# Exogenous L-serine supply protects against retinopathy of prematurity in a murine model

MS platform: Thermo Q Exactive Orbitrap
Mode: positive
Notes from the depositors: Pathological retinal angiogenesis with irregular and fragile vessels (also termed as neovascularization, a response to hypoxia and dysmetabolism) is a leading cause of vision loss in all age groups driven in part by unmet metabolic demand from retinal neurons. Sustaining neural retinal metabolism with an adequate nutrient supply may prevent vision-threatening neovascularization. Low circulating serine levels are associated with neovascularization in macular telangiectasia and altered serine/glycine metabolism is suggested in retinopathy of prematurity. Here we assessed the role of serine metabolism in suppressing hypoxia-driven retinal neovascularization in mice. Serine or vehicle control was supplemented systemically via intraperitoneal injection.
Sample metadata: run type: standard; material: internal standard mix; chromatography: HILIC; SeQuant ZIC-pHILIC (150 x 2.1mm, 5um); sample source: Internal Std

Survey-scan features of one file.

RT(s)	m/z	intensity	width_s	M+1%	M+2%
10	87.0445	4.6e4	7	-	-
10	103.0756	4.5e4	9	-	-
10	186.1847	3.3e4	33	-	-
10	172.1520	3.3e4	15	-	-
10	322.8466	3.3e4	6	-	-
10	74.0855	3.2e4	13	-	-
10	536.1646	2.5e4	15	35	23
10	110.0602	2.1e4	11	-	-
10	326.8429	1.9e4	6	-	-
10	200.1832	1.8e4	13	-	-
10	117.1023	1.7e4	7	-	-
10	123.0804	1.4e4	15	-	-
10	385.1774	1.3e4	37	-	-
10	373.1201	1.0e4	21	-	-
10	170.1171	9.9e3	161	-	-
10	196.8837	9.6e3	13	-	-
10	101.0600	9.3e3	132	-	-
10	83.0860	8.5e3	30	-	-
10	343.1306	7.4e3	23	-	-
10	252.1797	6.7e3	7	-	-
10	354.4047	6.5e3	6	-	-
10	238.1641	6.5e3	10	-	-
10	95.0244	6.5e3	7	-	-
10	164.0664	5.9e3	6	-	-
11	105.9536	5.5e4	18	-	-
11	192.8872	3.5e4	13	-	-
11	194.8854	3.4e4	11	-	-
11	202.1431	1.7e4	11	-	-
11	139.0176	1.6e4	29	-	-
11	356.2901	1.5e4	18	-	-
11	149.0957	9.7e3	15	-	-
11	157.1332	9.4e3	46	-	-
11	172.1691	9.0e3	52	-	-
11	73.0654	7.4e3	129	-	-
11	236.9093	7.4e3	12	-	-
11	139.0751	7.4e3	37	-	-
13	167.1062	3.3e4	11	-	-
13	228.2316	3.1e4	107	-	-
13	187.1258	1.6e4	157	-	-
13	138.0547	8.8e3	18	-	-
